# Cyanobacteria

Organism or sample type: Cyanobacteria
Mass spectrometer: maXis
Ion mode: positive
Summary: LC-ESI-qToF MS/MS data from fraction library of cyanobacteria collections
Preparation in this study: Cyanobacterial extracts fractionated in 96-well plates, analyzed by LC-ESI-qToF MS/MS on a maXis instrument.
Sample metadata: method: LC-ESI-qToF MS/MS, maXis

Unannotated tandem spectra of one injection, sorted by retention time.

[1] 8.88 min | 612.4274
357.2333 [711]
358.2405 [490]
401.2692 [559]
419.2774 [6698]
420.2774 [1926]
435.2130 [1581]
450.2306 [863]
462.2281 [697]
463.2116 [1464]
464.2097 [1001]
477.2274 [614]
478.2350 [1664]
499.2439 [8877]
500.2447 [1187]
506.2303 [531]
507.2319 [518]
521.2256 [1126]
535.2527 [946]
536.2603 [953]
537.2698 [704]
550.2570 [4140]
551.2571 [3114]
552.2571 [1222]
553.2628 [787]
572.3908 [545]
608.2962 [621]
609.2770 [9999]
610.2734 [8861]

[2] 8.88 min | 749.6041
109.1007 [6066]
133.1055 [5166]
142.9371 [4941]
226.9537 [4268]
258.9112 [5166]
305.2418 [4941]
339.0726 [4379]
401.2922 [5055]
445.3236 [4379]
489.3372 [4155]
509.7331 [5055]
517.9746 [6177]
544.3206 [4606]
549.3416 [6287]
570.4879 [6287]
572.4288 [4379]
585.4523 [4493]
588.4559 [4493]
591.3704 [4831]
599.3140 [5055]
610.1581 [4268]
673.3971 [4379]
709.3748 [9999]
710.3857 [5952]
711.3808 [4155]
729.5165 [5728]
731.3774 [4155]
735.5110 [4155]

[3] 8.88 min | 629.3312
136.9323 [1066]
165.0823 [925]
170.9729 [925]
179.1086 [965]
195.0995 [1167]
226.9567 [986]
233.1744 [1026]
241.1451 [1207]
283.1182 [986]
317.2019 [1167]
379.9419 [1147]
388.1508 [1307]
419.2780 [1046]
436.8729 [965]
511.1988 [1750]
521.2928 [2856]
525.2190 [1086]
537.2267 [2113]
538.2416 [945]
539.2369 [9999]
540.2389 [4506]
541.2500 [1529]
553.2618 [1428]
591.1381 [1227]
626.2952 [1831]
627.3307 [2032]
627.4243 [965]
629.3377 [1428]

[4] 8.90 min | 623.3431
435.2157 [1450]
436.2227 [284]
449.2340 [525]
450.2395 [585]
451.2393 [508]
463.2141 [1173]
464.2163 [351]
477.2266 [2068]
478.2319 [1486]
479.2367 [481]
521.2126 [598]
522.2177 [301]
522.2562 [361]
533.2512 [635]
534.2601 [498]
535.2280 [635]
536.2384 [1276]
549.2429 [464]
550.2559 [9999]
551.2594 [3661]
552.2578 [939]
553.2689 [341]
577.2436 [351]
595.2555 [484]
596.2535 [515]
605.2750 [491]
606.4584 [297]
607.2859 [291]

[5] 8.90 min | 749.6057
95.0862 [5052]
213.1461 [4433]
229.0028 [4845]
239.1437 [4123]
250.2403 [3712]
292.8981 [4637]
351.1422 [4226]
352.8971 [6185]
354.2928 [6389]
355.1699 [3712]
367.8712 [4845]
409.0027 [3916]
445.3152 [4123]
483.1981 [4123]
559.2082 [5154]
581.1412 [4433]
647.0702 [4328]
690.3683 [3814]
694.3740 [4123]
709.3773 [9999]
710.3271 [4433]
710.3776 [5154]
711.3845 [4328]
711.4360 [3916]
746.4586 [4433]
746.8558 [4021]
747.3940 [4021]
747.4521 [5358]

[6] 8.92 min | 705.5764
134.0347 [6135]
158.9629 [5734]
167.1033 [5469]
183.9453 [6532]
208.9888 [5601]
226.9537 [9999]
267.1116 [7066]
278.8951 [6400]
301.0988 [6532]
324.2548 [5866]
344.8834 [6400]
429.7234 [5601]
430.9209 [6933]
442.8788 [5866]
455.3276 [5601]
509.2526 [5469]
633.3406 [6135]
639.4003 [6267]
667.2456 [5469]
670.1685 [6669]
671.6581 [6267]
672.9429 [6135]
687.4853 [5469]
692.4458 [5734]
702.8635 [7066]
703.3068 [7202]
703.8504 [5601]
704.0088 [6933]

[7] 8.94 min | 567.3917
129.9901 [1243]
146.9789 [860]
147.9916 [1052]
156.9297 [842]
157.0618 [1586]
164.1199 [1052]
193.0869 [1109]
216.9897 [765]
226.9499 [2485]
227.1907 [860]
267.0629 [899]
271.0583 [765]
296.0057 [860]
313.2803 [956]
328.0680 [879]
342.9719 [803]
375.2480 [9999]
376.2529 [3058]
412.8716 [994]
430.9107 [2046]
455.2145 [9195]
456.2143 [4454]
457.2257 [1568]
490.1214 [784]
511.5457 [803]
563.3857 [1013]
564.4367 [918]
565.2592 [918]

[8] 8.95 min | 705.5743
122.0979 [6401]
158.9626 [9999]
165.0134 [5066]
188.1171 [5331]
223.1446 [5733]
226.9503 [6264]
257.0799 [5999]
273.0901 [4933]
276.7823 [8399]
300.9668 [5198]
337.2615 [4933]
343.2373 [7197]
430.9077 [6666]
432.9142 [5331]
469.2502 [6799]
491.7837 [6401]
518.3464 [7064]
572.3483 [5601]
589.3401 [5733]
616.0320 [4933]
617.9894 [6799]
627.2700 [6401]
637.3629 [5866]
656.2501 [6533]
688.4774 [5866]
691.3679 [5066]
702.5024 [5066]
703.3862 [5464]

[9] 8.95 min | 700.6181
135.1012 [2881]
217.1040 [2717]
226.9526 [2282]
266.1142 [2336]
283.1754 [2553]
283.9763 [2988]
312.2999 [2827]
317.2341 [2553]
321.2554 [2445]
343.2204 [2391]
351.1649 [3205]
359.3640 [2553]
362.9228 [2988]
422.9563 [2391]
430.9151 [4729]
445.2963 [2663]
507.3287 [4130]
508.3260 [2445]
561.4272 [2391]
569.1013 [2282]
569.2864 [2228]
587.2939 [3044]
588.3019 [4130]
618.4595 [2553]
633.3441 [9999]
634.3448 [2500]
645.8513 [2336]
696.6365 [2445]

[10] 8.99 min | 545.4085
107.0856 [424]
121.0632 [1282]
125.0010 [424]
143.0085 [416]
144.0742 [382]
165.0057 [552]
165.0886 [696]
166.0913 [373]
209.1148 [662]
247.2012 [959]
276.1933 [407]
295.1161 [467]
307.0247 [416]
307.0932 [9999]
308.0930 [1816]
371.6559 [450]
408.1622 [382]
413.2557 [407]
419.2187 [840]
420.2390 [399]
433.2312 [8036]
434.2361 [2614]
437.2225 [382]
480.2152 [450]
492.2250 [391]
515.3423 [407]
542.3726 [713]
543.3416 [382]

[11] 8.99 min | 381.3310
111.0340 [6853]
157.0992 [7777]
165.0952 [7965]
226.9628 [9446]
267.8602 [8150]
299.1535 [9815]
341.1904 [7221]
347.2787 [9999]
353.2786 [8150]
361.2299 [9446]
365.1627 [6665]
379.2083 [7593]
379.2810 [9070]

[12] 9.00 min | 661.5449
135.1151 [9999]
137.0045 [6000]
165.0901 [6308]
177.1248 [7689]
228.0343 [6616]
232.9861 [6154]
269.8669 [6462]
290.1393 [5846]
292.1937 [6770]
293.1844 [6770]
301.1946 [6616]
301.8339 [6308]
330.2016 [6000]
389.2692 [7386]
418.8898 [6154]
439.3735 [6154]
491.1527 [6308]
521.9089 [6616]
525.2903 [7386]
549.2253 [7997]
589.3161 [6924]
598.1650 [6000]
598.2575 [6154]
605.3214 [6308]
610.8812 [6308]
616.3232 [7843]
627.8730 [7843]
645.4719 [6154]

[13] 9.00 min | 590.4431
121.0669 [2941]
159.1160 [1868]
163.1102 [1799]
165.0916 [2801]
168.9580 [1868]
212.9876 [1765]
247.2007 [2006]
253.0563 [2282]
257.0735 [1868]
281.0929 [1695]
291.2337 [3114]
351.1195 [8096]
352.1298 [3460]
375.2512 [3806]
376.2459 [2145]
463.2385 [3320]
476.1378 [1868]
477.1955 [2595]
477.2579 [9999]
477.3284 [1833]
477.3979 [1765]
478.2676 [2628]
519.1485 [1938]
525.2936 [2388]
556.3932 [1868]
573.3626 [2282]
587.3832 [1730]
590.4430 [2628]

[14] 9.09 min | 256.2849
97.0997 [6871]
133.0876 [6406]
165.9893 [6092]
173.1330 [7185]
219.2003 [7653]
238.2560 [9999]

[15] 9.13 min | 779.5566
125.0179 [4705]
185.0432 [6250]
202.0544 [3155]
226.9500 [4880]
271.1703 [3631]
301.0934 [3512]
315.1034 [5179]
371.1618 [4765]
386.2059 [3394]
401.1481 [3751]
457.1950 [3930]
469.2760 [8095]
534.2801 [4645]
541.2933 [9999]
555.3068 [6310]
569.3269 [4705]
581.3685 [3334]
591.3403 [3452]
597.3599 [7143]
637.3945 [3452]
651.4069 [6963]
652.4102 [7920]
654.3831 [3512]
693.4168 [7262]
694.4278 [3751]
733.4376 [4645]
761.4771 [4466]
777.4708 [3870]

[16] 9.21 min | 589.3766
125.0018 [2447]
127.1474 [3044]
133.0921 [2664]
141.9376 [2282]
155.9543 [2827]
172.0923 [2664]
175.1365 [2772]
213.0537 [2717]
291.2631 [2717]
305.1870 [2392]
331.2048 [2989]
351.1190 [5763]
351.1693 [2989]
352.1249 [2282]
356.9056 [2337]
375.2467 [3696]
387.0354 [2881]
441.2607 [2447]
453.0048 [3044]
456.2762 [2447]
463.1884 [3371]
477.2111 [2228]
477.2610 [9999]
478.2730 [3749]
559.2286 [2554]
586.3885 [3316]
586.7018 [2392]
587.4160 [3044]

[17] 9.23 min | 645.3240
98.9853 [5622]
121.0614 [5873]
132.0678 [6372]
133.0852 [5375]
149.1343 [5498]
211.0108 [5873]
211.2046 [5622]
216.1145 [7374]
242.9259 [5375]
261.2257 [5622]
265.2551 [7621]
276.2699 [5247]
325.8916 [5375]
354.2226 [5375]
362.9271 [5873]
404.9211 [7126]
470.2450 [5750]
519.2403 [7246]
537.2285 [7876]
537.9153 [5375]
538.2269 [9999]
555.2284 [9376]
579.5560 [5873]
626.5634 [8372]
627.5731 [5247]
641.3661 [5997]
642.4282 [5750]
643.4698 [7246]

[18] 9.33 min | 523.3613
128.9544 [1457]
147.0056 [1457]
177.1249 [1424]
266.0104 [1457]
270.3119 [1225]
274.1205 [1623]
287.8999 [1491]
298.3455 [1325]
320.8562 [1623]
322.8626 [1590]
323.0557 [1457]
329.2479 [1159]
331.2277 [2615]
332.2259 [1159]
348.2066 [1291]
411.1906 [9999]
412.1869 [1192]
454.1992 [1391]
465.5204 [1291]
521.3071 [2087]
521.3483 [961]
521.5789 [1126]

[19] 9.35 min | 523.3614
109.1009 [3407]
123.1125 [3106]
152.1333 [4165]
171.1119 [3636]
172.1208 [3711]
241.1362 [2878]
270.3075 [4089]
294.2351 [2878]
294.3205 [3864]
331.2202 [4922]
331.2696 [3864]
332.2239 [6815]
333.2319 [3106]
385.1853 [3786]
405.1409 [3106]
411.1920 [7349]
412.1906 [9921]
413.2036 [4621]
435.2654 [3407]
453.1525 [3182]
489.2587 [3711]
489.4876 [3106]
503.3942 [4014]
504.3076 [5757]
520.3223 [4393]
520.3694 [3332]
520.5818 [9999]
521.3124 [7499]

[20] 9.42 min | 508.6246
97.0956 [7084]
163.1502 [7358]
214.9924 [6110]
245.1608 [6110]
269.8640 [6250]
281.1099 [5000]
287.1341 [5556]
288.9241 [5000]
318.7923 [5831]
327.2003 [5416]
368.9413 [5970]
371.8789 [5137]
374.8820 [5416]
421.1129 [5691]
433.2625 [5556]
437.2336 [6804]
441.2560 [5970]
442.8711 [6110]
461.2199 [6944]
464.3321 [6390]
467.0805 [5556]
471.0974 [9999]
476.3165 [6250]
478.5427 [5970]
483.7590 [7218]
485.3491 [6110]
490.4303 [6390]
506.2759 [5831]

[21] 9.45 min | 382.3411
113.0479 [7607]
212.1367 [8263]
247.1685 [7607]
304.1101 [8695]
315.1786 [9779]
316.8420 [5867]
317.9580 [9999]
331.2118 [9347]
341.2829 [8475]
364.3309 [8263]
380.3152 [8263]

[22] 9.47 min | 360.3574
103.0538 [4357]
105.0696 [9999]
106.0732 [2478]
116.0531 [1789]
122.0953 [4175]
123.1161 [2018]
124.1161 [1789]
149.0273 [4312]
150.1908 [2018]
158.9666 [3487]
226.9499 [1744]
238.1452 [1835]
253.0979 [1697]
256.2737 [1789]
257.2622 [2065]
294.7408 [2890]
302.0834 [1927]
358.2350 [1835]
358.3317 [2431]
358.3739 [2018]

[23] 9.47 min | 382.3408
135.1038 [9999]
136.1165 [6722]
193.0845 [7069]
247.9670 [8448]
334.8507 [8101]
339.2164 [6208]
350.6995 [8277]
364.7262 [9823]
379.3922 [7411]
380.2027 [8448]

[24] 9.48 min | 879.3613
172.1143 [1517]
286.0382 [339]
288.0340 [230]
471.1043 [9999]
472.1096 [2450]
473.1011 [5820]
474.1054 [997]
475.1017 [597]
476.1034 [226]

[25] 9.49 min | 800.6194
158.9733 [1030]
191.1703 [1081]
196.1939 [1231]
207.1694 [955]
226.9512 [1156]
256.9592 [955]
326.6716 [1055]
366.1338 [1156]
376.2707 [1382]
382.2906 [1508]
385.2428 [1633]
442.8757 [1005]
480.5478 [1130]
522.5967 [1156]
577.9139 [1156]
582.3283 [980]
586.3209 [1105]
590.6124 [1081]
607.2581 [1005]
624.5157 [9999]
625.5160 [3266]
626.5237 [1860]
665.8130 [1030]
666.5347 [1231]
777.8449 [980]
782.5284 [1482]
786.0695 [1005]
798.5249 [980]

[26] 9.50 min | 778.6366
135.0043 [658]
137.0910 [685]
210.0811 [685]
223.0886 [685]
239.2409 [738]
252.2666 [1141]
264.2664 [2832]
265.2510 [1141]
280.2600 [980]
282.2786 [2685]
288.9988 [712]
300.2919 [2751]
318.2992 [1972]
338.2679 [685]
340.2875 [671]
415.1480 [872]
455.2704 [1221]
472.6801 [658]
566.5185 [1450]
584.5210 [1986]
585.5212 [1531]
602.5326 [9999]
603.5399 [2832]
604.5453 [1114]
743.5405 [1006]
760.5547 [1302]
761.4650 [872]
776.4047 [752]

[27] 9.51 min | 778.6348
167.8480 [492]
234.1576 [501]
247.2418 [672]
249.2188 [691]
252.2672 [1003]
264.2664 [1977]
265.2523 [520]
282.2786 [2071]
283.2817 [1542]
300.2885 [643]
301.2914 [681]
308.2530 [501]
318.2927 [501]
326.2762 [530]
531.5054 [539]
548.5003 [861]
566.5142 [2081]
567.5227 [558]
568.5164 [804]
584.5187 [3359]
585.5234 [1097]
602.5331 [9999]
603.5371 [5258]
604.5471 [1466]
742.5542 [672]
760.5556 [804]
775.5051 [710]
776.4526 [757]

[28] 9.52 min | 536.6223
129.9859 [3600]
140.0331 [4500]
167.1552 [4701]
184.8916 [4001]
208.2076 [4500]
226.9453 [3801]
262.9687 [3801]
264.2659 [4402]
284.2949 [7499]
285.1719 [4201]
329.1834 [3702]
346.2419 [4500]
354.3837 [4099]
363.2532 [3600]
381.1632 [6100]
433.2274 [5000]
449.2220 [4300]
469.2833 [3201]
488.8632 [5302]
491.4008 [3801]
520.5022 [9999]
521.0331 [5900]
522.3375 [3899]
533.0663 [3502]
533.2399 [3702]
533.3099 [3600]
533.3558 [4300]
534.5652 [4402]

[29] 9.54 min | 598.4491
232.1248 [2345]
243.9442 [1991]
296.0200 [2656]
308.2923 [1991]
346.2566 [2567]
385.3849 [2080]
423.2354 [2213]
446.3373 [2656]
476.1215 [2035]
489.1051 [2256]
491.3875 [1948]
494.5555 [1991]
508.4323 [1948]
513.3981 [2080]
530.8677 [2035]
549.0538 [2035]
564.8472 [1991]
566.8875 [2035]
574.4078 [2124]
578.2871 [2656]
587.4056 [5489]
587.8976 [1948]
588.3898 [2256]
595.3804 [9999]
595.9223 [5620]
596.2988 [1991]
596.3804 [6462]
596.4240 [4603]

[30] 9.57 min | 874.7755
116.0573 [582]
155.9741 [511]
172.1146 [2232]
203.0511 [522]
263.2317 [713]
264.2609 [522]
280.2617 [534]
286.0287 [499]
316.2995 [499]
362.9186 [629]
371.1541 [487]
421.2234 [570]
438.3933 [487]
467.5368 [522]
471.1035 [9999]
472.1059 [1936]
473.1086 [1484]
474.1303 [558]
549.4874 [665]
607.1990 [487]
634.9015 [570]
676.6268 [1544]
677.6760 [618]
694.6425 [796]
695.6399 [594]
712.6542 [1770]
713.6421 [701]
804.5774 [534]
